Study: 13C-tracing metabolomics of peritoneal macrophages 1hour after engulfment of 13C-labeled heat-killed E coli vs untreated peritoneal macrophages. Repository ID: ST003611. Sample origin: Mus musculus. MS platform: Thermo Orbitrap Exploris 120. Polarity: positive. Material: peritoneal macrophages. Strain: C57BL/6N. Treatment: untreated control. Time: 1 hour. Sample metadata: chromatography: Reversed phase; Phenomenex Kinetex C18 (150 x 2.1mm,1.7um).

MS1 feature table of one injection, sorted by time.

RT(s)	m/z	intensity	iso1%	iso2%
86	130.008	7.9e4	-	-
86	90.008	7.6e4	-	-
87	186.956	7.1e5	-	-
87	82.537	1.2e6	-	-
87	81.521	1.2e6	-	-
87	83.536	1.6e5	-	-
87	100.510	5.8e5	-	-
88	81.521	1.2e6	-	-
88	158.003	4.7e5	-	-
88	110.522	6.0e4	-	-
89	110.542	1.3e5	-	-
89	254.949	6.5e4	-	-
90	81.521	1.2e6	-	-
90	82.537	1.2e6	-	-
90	110.522	5.9e4	-	-
90	90.009	5.9e4	-	-
91	159.969	2.6e5	-	-
91	186.956	7.1e5	-	-
91	171.993	3.1e5	-	-
92	87.004	1.7e5	-	-
92	81.521	1.0e6	-	-
92	202.078	9.5e5	-	-
93	83.038	1.1e5	-	-
93	162.998	6.1e4	-	-
93	110.522	6.5e4	-	-
94	202.078	9.4e5	-	-
94	236.939	1.3e5	-	-
95	176.972	5.7e5	-	-
95	90.009	6.7e4	-	-
95	202.078	9.8e5	-	-
96	81.521	1.0e6	-	-
96	83.038	1.0e5	-	-
96	89.507	1.2e6	-	-
97	82.537	1.0e6	-	-
97	89.507	1.2e6	-	-
98	81.521	1.1e6	-	-
98	204.967	1.3e5	-	-
98	90.009	6.2e4	-	-
98	186.956	7.8e5	-	-
99	194.118	2.9e5	-	-
99	199.988	2.9e5	-	-
99	102.128	2.1e5	6	-
99	99.513	1.2e6	-	-
100	210.112	7.9e4	-	-
100	757.412	7.7e4	-	-
100	720.389	6.9e4	-	-
100	89.507	1.2e6	-	-
100	102.034	8.1e5	-	-
100	173.078	1.5e5	-	-
100	203.139	9.2e4	-	-
100	233.150	1.4e5	-	-
100	178.123	5.7e4	-	-
101	243.183	2.1e5	-	-
101	302.196	2.6e5	-	-
101	256.850	1.5e5	38	-
101	247.129	5.8e4	-	-
101	710.078	1.3e6	-	-
101	709.935	1.2e6	-	-
101	709.792	1.0e6	-	-
101	828.090	8.4e5	55	-
101	827.923	6.7e5	125	-
101	828.424	6.2e5	-	-
101	710.364	5.4e5	-	-
101	660.916	4.2e5	-	-
101	770.734	4.1e5	-	-
101	621.444	4.0e5	-	-
101	710.508	3.4e5	-	-
101	660.773	3.1e5	-	-
101	621.319	3.0e5	-	-
101	770.567	2.9e5	109	-
101	660.630	2.8e5	-	-
101	678.924	2.7e5	-	-
101	771.068	2.1e5	-	-
101	660.487	1.3e5	-	-
101	195.123	1.2e5	-	-
101	594.435	1.1e5	-	-
101	263.684	8.3e4	-	-
102	794.747	1.3e6	-	-
102	81.521	1.1e6	-	-
102	794.914	8.0e5	-	-
102	710.221	7.2e5	-	-
102	679.067	3.5e5	-	-
102	679.211	3.1e5	-	-
102	217.105	3.0e5	-	-
102	792.078	2.8e5	57	-
102	709.648	2.7e5	-	-
102	679.354	2.5e5	-	-
102	621.569	2.3e5	-	-
102	791.911	2.2e5	104	-
102	828.758	2.1e5	-	-
102	661.060	1.9e5	-	-
102	792.412	1.7e5	-	-
102	678.781	1.3e5	45	-
102	232.154	1.0e5	-	-
102	258.170	8.1e4	-	-
102	90.009	7.1e4	-	-
102	683.497	7.0e4	-	-
102	646.914	6.0e4	-	-
102	192.138	8.3e4	-	-
102	397.216	7.7e4	-	-
102	683.210	5.8e4	-	-
102	280.129	9.8e5	15	-
102	253.118	2.5e5	-	-
102	229.155	2.2e5	9	-
102	298.097	9.5e4	-	-
102	235.111	6.3e4	-	-
103	261.131	7.4e5	8	-
103	239.149	6.7e5	-	-
103	242.207	1.6e5	-	-
103	256.175	1.2e5	-	-
103	294.145	1.1e5	-	-
103	276.181	7.5e4	-	-
103	294.861	4.2e5	57	-
103	146.118	3.3e5	-	-
103	295.165	3.0e5	15	-
103	267.134	2.6e5	-	-
103	275.110	1.5e5	-	-
103	223.108	1.1e5	-	-
103	188.071	1.2e6	12	-
103	99.081	5.2e5	5	-
103	237.123	3.5e5	11	-
103	216.134	1.4e5	-	-
103	281.113	9.1e4	-	-
103	295.129	7.3e4	-	-
103	231.170	8.1e5	11	-
103	271.845	1.2e5	40	-
104	305.157	4.3e5	-	-
104	283.175	3.5e5	-	-
104	300.201	2.8e5	41	-
104	84.081	1.2e6	4	-
104	99.512	9.7e5	-	-
104	157.084	4.1e5	-	-
104	263.143	3.1e5	-	-
104	135.102	1.8e5	-	-
104	319.136	1.3e5	-	-
104	201.008	1.2e5	-	-
104	265.675	1.0e5	-	-
104	314.181	8.4e4	-	-
104	143.107	7.7e4	-	-
104	344.228	6.8e5	16	-
104	713.370	3.6e5	-	-
104	180.102	3.3e5	-	-
104	349.183	2.9e5	16	-
104	713.203	2.8e5	103	-
104	327.201	2.7e5	15	-
104	183.099	2.3e5	-	-
104	713.705	2.1e5	-	-
104	713.036	1.3e5	-	-
104	596.985	1.1e5	-	-
104	265.155	6.0e5	12	-
104	358.207	1.5e5	-	-
104	715.979	1.4e5	-	-
104	596.817	1.3e5	-	-
104	363.162	9.5e4	-	-
104	158.096	8.8e4	-	-
105	114.091	9.1e5	-	-
105	388.254	8.0e5	15	-
105	393.210	3.4e5	-	-
105	257.226	2.4e5	-	-
105	371.227	2.4e5	-	-
105	225.110	2.0e5	-	-
105	316.212	7.8e4	-	-
105	544.537	3.1e5	-	-
105	329.150	2.6e5	21	-
105	544.286	2.4e5	-	-
105	402.233	1.6e5	-	-
105	227.125	1.1e5	-	-
105	246.170	8.9e4	-	-
105	407.189	8.0e4	-	-
105	432.280	6.5e5	22	-
105	437.236	2.5e5	-	-
105	415.254	1.8e5	-	-
105	446.260	1.2e5	-	-
105	360.213	6.0e4	-	-
105	297.127	5.8e4	-	-
106	130.159	1.1e6	9	-
106	476.307	5.7e5	-	-
106	668.935	4.7e5	-	-
106	357.214	3.9e5	-	-
106	668.734	2.7e5	-	-
106	481.262	2.1e5	-	-
106	459.280	1.4e5	-	-
106	836.167	1.3e5	-	-
106	227.175	7.4e4	-	-
106	669.135	5.3e5	-	-
106	520.333	4.4e5	-	-
106	669.336	3.2e5	-	-
106	669.536	2.0e5	-	-
106	294.221	1.5e5	-	-
106	835.917	1.5e5	-	-
106	564.359	2.7e5	-	-
106	318.181	1.1e5	-	-
106	153.127	9.1e4	-	-
106	241.141	6.4e4	-	-
106	313.155	2.7e5	-	-
106	99.014	2.2e5	-	-
106	608.386	2.0e5	-	-
106	870.446	1.3e5	-	-
106	173.154	8.6e4	-	-
106	99.012	6.2e4	-	-
